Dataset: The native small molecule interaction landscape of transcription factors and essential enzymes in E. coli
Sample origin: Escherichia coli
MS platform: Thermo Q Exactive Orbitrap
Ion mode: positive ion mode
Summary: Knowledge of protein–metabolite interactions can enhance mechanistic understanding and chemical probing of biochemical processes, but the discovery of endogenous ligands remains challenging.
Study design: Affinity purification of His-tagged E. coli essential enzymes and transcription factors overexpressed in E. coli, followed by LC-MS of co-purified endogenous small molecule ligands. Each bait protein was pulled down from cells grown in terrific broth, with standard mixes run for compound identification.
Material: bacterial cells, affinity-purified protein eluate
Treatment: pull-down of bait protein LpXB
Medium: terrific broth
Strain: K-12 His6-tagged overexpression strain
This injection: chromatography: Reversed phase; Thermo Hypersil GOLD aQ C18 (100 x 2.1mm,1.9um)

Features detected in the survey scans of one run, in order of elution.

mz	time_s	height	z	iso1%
132.138	254	5.5e4	-	-
279.264	254	4.8e4	-	-
319.167	254	4.1e4	-	-
181.130	257	4.5e4	-	-
224.257	257	4.1e4	-	-
158.985	259	5.4e4	-	-
314.902	259	2.9e4	-	-
265.129	260	1.0e5	-	-
295.237	260	5.9e4	-	-
115.964	262	4.6e4	-	-
105.131	263	3.0e4	-	-
531.147	267	7.2e4	-	-
255.219	267	5.7e4	-	-
169.133	267	5.0e4	-	-
324.169	268	5.5e4	-	-
186.911	272	5.6e4	-	-
218.070	272	4.8e4	-	-
381.190	273	6.1e4	-	-
603.952	273	5.8e4	-	-
341.996	274	6.2e4	-	-
294.178	277	4.6e4	-	-
340.881	278	6.6e4	-	-
575.111	281	6.2e4	-	-
493.407	282	5.4e4	-	-
224.257	286	5.3e4	-	-
877.817	286	4.7e4	-	-
250.891	286	3.6e4	-	-
365.147	286	3.4e4	-	-
202.216	287	6.9e4	-	-
158.985	287	4.4e4	-	-
317.209	289	5.1e4	-	-
181.130	290	6.3e4	-	-
137.115	290	5.3e4	-	-
143.154	290	3.6e4	-	-
279.264	291	4.2e4	-	-
192.174	294	7.8e4	-	-
341.995	295	5.1e4	-	-
431.170	295	4.8e4	-	-
404.179	300	4.8e4	-	-
342.197	301	5.5e4	-	-
186.221	304	1.1e5	-	-
377.178	304	6.7e4	-	-
324.169	304	6.1e4	-	-
180.101	304	5.7e4	-	-
202.216	304	5.7e4	-	-
709.185	304	4.9e4	-	-
240.221	304	4.4e4	-	-
235.336	305	1.0e5	-	-
152.070	305	5.0e4	-	-
397.136	306	9.4e4	-	-
317.218	306	3.6e4	-	-
105.138	308	1.2e5	-	-
366.149	309	9.8e4	-	-
317.210	309	5.7e4	-	-
514.252	312	6.2e4	-	-
323.181	312	5.2e4	-	-
266.172	313	8.3e4	-	-
126.127	314	5.5e4	-	-
183.149	315	1.1e5	-	-
536.234	315	8.2e4	1	44
341.995	315	6.0e4	-	-
300.264	317	9.1e4	-	-
381.190	317	7.1e4	-	-
204.251	318	5.1e4	-	-
204.247	318	3.4e4	-	-
363.147	322	9.0e4	-	-
240.221	322	4.5e4	-	-
459.110	323	8.1e4	-	-
255.219	324	4.5e4	-	-
525.083	326	7.0e4	-	-
324.169	327	4.6e4	-	-
218.189	328	5.9e4	-	-
497.988	328	4.9e4	-	-
152.070	329	3.8e4	-	-
184.888	331	6.0e4	-	-
563.960	333	5.0e4	-	-
118.092	336	7.3e4	-	-
164.143	337	6.7e4	-	-
204.246	337	4.5e4	-	-
146.153	338	1.1e5	-	-
341.995	338	7.1e4	-	-
877.818	338	5.6e4	-	-
317.210	338	4.7e4	-	-
436.014	338	4.6e4	-	-
392.024	340	7.7e4	-	-
520.291	340	4.2e4	-	-
179.162	340	3.9e4	-	-
326.053	341	9.5e4	-	-
509.140	341	7.6e4	-	-
352.032	341	5.9e4	-	-
196.071	341	4.4e4	-	-
265.130	342	1.2e5	-	-
294.178	343	7.8e4	-	-
192.174	345	5.5e4	-	-
404.179	345	4.1e4	-	-
208.938	346	9.4e4	-	-
575.111	346	5.9e4	-	-
314.279	347	1.1e5	-	-
432.017	347	8.6e4	-	-
531.148	347	6.1e4	-	-
